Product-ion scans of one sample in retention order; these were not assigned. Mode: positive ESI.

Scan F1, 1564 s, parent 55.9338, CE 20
[43.884,25]
[45.201,25]
[55.932,100]

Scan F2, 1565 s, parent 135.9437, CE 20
[44.057,100]
[106.643,18]

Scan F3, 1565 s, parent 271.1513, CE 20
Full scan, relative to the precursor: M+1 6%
[43.054,63]
[45.034,100]
[67.027,58]
[119.969,54]
[146.967,23]
[149.929,37]
[186.961,47]
[188.076,12]
[196.953,63]
[254.245,87]

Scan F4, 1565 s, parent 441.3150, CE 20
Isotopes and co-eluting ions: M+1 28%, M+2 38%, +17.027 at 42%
[43.054,19]
[45.033,100]
[46.035,19]
[57.071,14]
[71.086,17]
[73.030,15]
[85.100,16]
[113.051,3]
[175.948,3]
[250.084,3]
[269.901,3]
[292.226,16]
[317.914,8]
[355.185,17]

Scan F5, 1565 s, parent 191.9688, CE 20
[40.104,24]
[106.335,24]
[107.946,24]
[108.485,24]
[129.944,100]

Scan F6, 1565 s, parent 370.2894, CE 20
[45.035,79]
[45.044,16]
[73.074,15]
[82.061,15]
[133.100,89]
[135.115,100]
[189.867,76]
[213.200,82]
[227.133,56]
[271.088,15]
[309.127,50]
[318.008,15]

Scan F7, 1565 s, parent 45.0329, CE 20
[43.063,100]

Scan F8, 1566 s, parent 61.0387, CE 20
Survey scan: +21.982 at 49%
[47.649,100]
[49.376,100]

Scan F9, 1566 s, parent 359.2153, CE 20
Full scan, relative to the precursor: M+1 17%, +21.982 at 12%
[62.037,100]
[67.963,10]
[117.066,10]
[164.830,56]
[276.926,43]
[320.963,10]

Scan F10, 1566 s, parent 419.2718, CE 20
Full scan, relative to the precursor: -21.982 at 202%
[111.053,34]
[237.838,66]
[286.079,17]
[331.134,85]
[359.214,100]
[414.822,17]
[419.274,98]

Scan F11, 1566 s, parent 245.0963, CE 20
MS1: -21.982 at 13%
[43.056,93]
[83.032,97]
[93.070,100]
[121.946,15]
[139.133,15]

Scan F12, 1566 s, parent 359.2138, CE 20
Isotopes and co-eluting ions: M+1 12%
[41.038,100]
[43.053,23]
[60.089,12]
[175.919,48]
[209.938,53]
[225.959,43]

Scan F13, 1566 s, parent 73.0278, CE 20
[55.933,100]
[67.294,23]

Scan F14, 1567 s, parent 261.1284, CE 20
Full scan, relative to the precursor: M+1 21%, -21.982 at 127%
[59.397,16]
[61.343,16]
[68.098,16]
[69.506,16]
[99.646,16]
[105.594,16]
[109.371,16]
[219.027,48]
[224.507,16]
[261.127,100]

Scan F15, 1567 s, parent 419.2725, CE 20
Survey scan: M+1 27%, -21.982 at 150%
[168.017,12]
[188.132,12]
[205.990,12]
[261.976,72]
[286.709,12]
[326.699,12]
[345.203,12]
[359.216,36]
[359.705,36]
[419.267,100]

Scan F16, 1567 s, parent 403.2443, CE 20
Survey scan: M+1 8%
[45.047,21]
[73.028,34]
[156.094,6]
[220.923,6]
[345.297,6]
[371.113,6]
[374.196,6]
[403.242,100]

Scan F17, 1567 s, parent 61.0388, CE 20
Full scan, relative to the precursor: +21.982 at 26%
[41.637,100]
[51.637,100]
[58.800,100]

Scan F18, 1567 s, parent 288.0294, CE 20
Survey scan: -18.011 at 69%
[73.096,100]
[168.085,14]
[184.966,62]
[205.142,14]
[214.866,35]

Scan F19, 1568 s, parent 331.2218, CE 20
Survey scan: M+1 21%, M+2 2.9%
[41.042,49]
[43.054,46]
[43.065,58]
[55.934,36]
[72.936,47]
[151.911,34]
[160.908,55]
[163.061,52]
[168.005,8]
[180.919,31]
[204.093,39]
[204.764,8]
[208.000,36]
[221.048,38]
[241.138,8]
[288.004,37]
[331.219,100]

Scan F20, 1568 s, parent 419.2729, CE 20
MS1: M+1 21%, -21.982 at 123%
[132.959,11]
[270.307,11]
[278.020,38]
[290.926,62]
[324.747,44]
[359.221,19]
[359.375,11]
[374.804,11]
[406.407,11]
[419.275,100]

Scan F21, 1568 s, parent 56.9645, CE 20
[44.931,100]
[49.261,100]

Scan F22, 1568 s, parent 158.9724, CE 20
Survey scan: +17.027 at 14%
[56.942,100]
[77.959,26]
[89.002,26]
[94.042,26]

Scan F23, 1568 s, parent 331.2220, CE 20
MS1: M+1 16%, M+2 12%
[57.032,79]
[58.072,60]
[61.040,81]
[77.979,16]
[89.940,100]
[132.903,79]
[163.055,19]
[168.925,57]
[178.920,38]
[183.911,72]
[189.964,78]
[204.932,33]
[211.970,62]
[236.891,38]
[257.758,16]
[295.202,16]
[313.269,67]
[331.222,91]

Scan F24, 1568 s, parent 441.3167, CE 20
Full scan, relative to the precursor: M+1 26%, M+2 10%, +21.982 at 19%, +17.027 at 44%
[41.037,49]
[43.058,92]
[45.034,100]
[61.039,84]
[71.086,80]
[103.141,10]
[116.075,10]
[133.084,55]
[194.994,47]
[258.748,10]
[259.915,57]
[307.887,53]
[394.887,10]
[418.228,10]

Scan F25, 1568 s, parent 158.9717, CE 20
[43.162,11]
[45.453,11]
[56.634,11]
[56.942,100]
[69.852,11]
[150.325,11]

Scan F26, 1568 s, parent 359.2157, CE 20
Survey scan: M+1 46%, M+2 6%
[43.964,17]
[67.071,100]
[209.940,71]
[244.842,17]
[323.047,17]
[330.168,17]
[359.218,75]

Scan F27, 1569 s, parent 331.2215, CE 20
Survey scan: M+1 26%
[56.065,14]
[57.068,86]
[67.005,14]
[102.945,100]
[130.975,36]
[132.904,48]
[152.980,54]
[163.978,97]
[167.989,16]
[192.064,25]
[208.958,48]
[209.966,57]
[210.964,35]
[241.955,36]
[272.700,14]
[282.892,40]
[313.272,40]
[331.222,57]

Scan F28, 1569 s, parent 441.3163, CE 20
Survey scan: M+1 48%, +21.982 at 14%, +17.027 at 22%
[43.055,18]
[45.033,100]
[53.037,20]
[61.040,16]
[67.053,19]
[86.927,4]
[88.025,4]
[89.058,21]
[119.054,19]
[121.062,16]
[142.871,4]
[214.025,4]
[247.202,14]
[291.227,19]
[315.180,13]
[317.811,4]
[332.901,8]
[351.233,4]

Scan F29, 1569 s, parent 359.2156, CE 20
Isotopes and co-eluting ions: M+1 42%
[44.008,68]
[72.946,18]
[84.044,12]
[135.124,12]
[144.991,51]
[231.264,12]
[282.945,73]
[289.355,12]
[303.315,12]
[355.275,13]
[359.215,100]

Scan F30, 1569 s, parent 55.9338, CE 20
[55.934,100]

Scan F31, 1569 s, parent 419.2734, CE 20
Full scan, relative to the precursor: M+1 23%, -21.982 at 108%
[59.911,11]
[108.037,11]
[140.894,51]
[197.008,33]
[216.992,11]
[262.317,11]
[277.811,11]
[312.302,37]
[338.191,25]
[359.220,76]
[383.366,11]
[402.442,25]
[419.268,100]

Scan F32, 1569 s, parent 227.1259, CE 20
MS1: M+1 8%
[130.165,100]
[213.770,100]
[216.199,100]

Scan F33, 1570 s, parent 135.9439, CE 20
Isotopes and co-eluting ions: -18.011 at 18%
[45.034,89]
[55.921,34]
[107.048,100]
[121.866,26]

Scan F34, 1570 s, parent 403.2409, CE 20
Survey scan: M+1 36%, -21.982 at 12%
[203.018,14]
[325.910,48]
[372.428,14]
[388.857,14]
[403.242,100]

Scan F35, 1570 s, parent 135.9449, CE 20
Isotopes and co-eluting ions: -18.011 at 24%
[49.579,100]
[52.399,100]
[77.613,100]
[96.518,100]
[107.841,100]
[119.703,100]

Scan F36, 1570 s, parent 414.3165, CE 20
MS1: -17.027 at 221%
[103.106,20]
[133.084,100]
[231.206,20]
[245.221,20]
[258.889,57]
[267.312,20]
[276.034,65]
[308.854,70]
[411.671,20]

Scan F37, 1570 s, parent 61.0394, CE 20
[44.013,100]
[53.595,13]
[58.134,13]

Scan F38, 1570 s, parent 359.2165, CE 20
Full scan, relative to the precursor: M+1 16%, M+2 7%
[165.096,21]
[165.970,21]
[187.073,100]
[198.926,65]
[234.858,21]
[337.306,21]

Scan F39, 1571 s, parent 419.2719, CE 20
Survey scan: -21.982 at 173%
[61.050,45]
[144.888,100]
[163.839,22]
[171.011,22]
[214.099,22]
[238.898,22]
[260.065,100]
[303.835,77]
[358.871,75]
[419.274,27]

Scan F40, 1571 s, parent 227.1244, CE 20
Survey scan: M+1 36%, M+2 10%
[167.916,100]
[171.820,100]
[207.026,100]
[221.893,100]

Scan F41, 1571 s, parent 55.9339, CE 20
[55.933,100]

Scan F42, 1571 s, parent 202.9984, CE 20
[40.971,65]
[59.048,73]
[72.936,44]
[130.069,100]

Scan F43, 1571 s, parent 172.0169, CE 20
[44.634,24]
[66.234,100]
[78.800,24]
[133.191,24]
[144.255,24]
[167.260,24]

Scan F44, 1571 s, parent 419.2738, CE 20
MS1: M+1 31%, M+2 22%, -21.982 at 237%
[224.839,63]
[302.924,40]
[310.156,32]
[315.960,36]
[344.976,10]
[387.470,10]
[408.848,10]
[419.273,100]

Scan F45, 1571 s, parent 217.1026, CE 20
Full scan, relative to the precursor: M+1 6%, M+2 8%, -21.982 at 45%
[53.938,41]
[56.942,100]
[70.958,28]
[85.027,24]
[86.026,6]
[114.982,6]
[120.955,20]
[141.864,20]
[158.973,26]
[176.984,30]
[217.103,31]

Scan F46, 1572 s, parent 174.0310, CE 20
[54.251,100]
[59.488,100]
[66.095,100]
[122.391,100]
[157.437,100]

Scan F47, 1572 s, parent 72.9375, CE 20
[49.209,12]
[55.933,100]
[57.056,51]
[58.289,12]
[59.351,12]

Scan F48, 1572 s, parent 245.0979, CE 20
[44.048,63]
[58.064,78]
[118.070,100]
[125.092,61]

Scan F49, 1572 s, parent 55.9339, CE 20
[45.899,13]
[51.541,13]
[55.934,100]

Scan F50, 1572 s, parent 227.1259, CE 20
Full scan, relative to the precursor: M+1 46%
[43.056,66]
[45.033,100]
[132.857,12]
[139.055,55]

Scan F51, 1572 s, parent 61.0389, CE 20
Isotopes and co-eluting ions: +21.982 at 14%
[58.894,100]

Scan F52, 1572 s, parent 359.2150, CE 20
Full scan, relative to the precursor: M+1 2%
[99.010,27]
[118.855,27]
[177.877,76]
[225.941,27]
[298.815,27]
[305.866,27]
[359.220,100]

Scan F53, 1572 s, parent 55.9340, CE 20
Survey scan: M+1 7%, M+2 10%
[55.934,100]

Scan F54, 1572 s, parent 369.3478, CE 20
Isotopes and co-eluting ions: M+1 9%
[43.056,100]
[45.034,92]
[113.869,79]
[165.088,81]
[182.005,32]
[196.078,19]
[233.228,74]
[278.306,19]
[330.780,19]
[365.193,66]

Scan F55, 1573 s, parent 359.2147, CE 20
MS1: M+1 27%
[44.015,9]
[57.068,100]
[243.971,21]
[267.052,42]
[295.174,24]
[337.121,9]
[342.100,9]
[359.218,63]

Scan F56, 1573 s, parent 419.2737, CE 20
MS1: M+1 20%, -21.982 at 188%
[126.009,12]
[133.852,12]
[169.185,12]
[175.203,12]
[176.009,12]
[234.013,12]
[264.733,12]
[268.902,39]
[316.669,12]
[357.919,59]
[359.220,33]
[419.271,100]

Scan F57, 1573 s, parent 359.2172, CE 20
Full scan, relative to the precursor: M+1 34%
[58.072,74]
[117.014,100]
[175.032,65]
[178.951,20]
[226.936,78]
[246.106,93]
[246.854,76]
[282.989,91]
[359.219,63]

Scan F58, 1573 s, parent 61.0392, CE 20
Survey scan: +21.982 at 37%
[41.152,100]

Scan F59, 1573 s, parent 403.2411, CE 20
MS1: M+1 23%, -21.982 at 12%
[112.984,17]
[187.994,17]
[209.936,81]
[303.857,74]
[342.901,74]
[403.246,100]

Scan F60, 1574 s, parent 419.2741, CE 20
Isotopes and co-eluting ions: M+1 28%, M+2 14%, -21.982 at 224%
[71.085,77]
[120.838,14]
[184.054,14]
[190.085,14]
[215.967,91]
[226.752,14]
[310.989,14]
[350.907,50]
[359.244,31]
[410.957,14]
[419.273,100]

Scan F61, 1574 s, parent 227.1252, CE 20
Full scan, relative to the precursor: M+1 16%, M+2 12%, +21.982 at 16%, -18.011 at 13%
[76.916,25]
[98.970,25]
[103.050,100]
[153.950,25]
[218.886,25]

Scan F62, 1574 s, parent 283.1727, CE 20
[41.039,29]
[45.033,100]
[62.966,5]
[73.027,28]
[98.137,5]
[103.192,5]
[156.997,17]
[162.905,20]
[177.110,15]
[218.411,5]
[233.631,5]
[265.947,27]

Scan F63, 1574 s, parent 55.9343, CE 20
[55.932,100]

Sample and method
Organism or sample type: Homo sapiens
Mass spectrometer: Bruker TIMS tof MS
Extract: FASP residue (concentrate)
Material: urine
This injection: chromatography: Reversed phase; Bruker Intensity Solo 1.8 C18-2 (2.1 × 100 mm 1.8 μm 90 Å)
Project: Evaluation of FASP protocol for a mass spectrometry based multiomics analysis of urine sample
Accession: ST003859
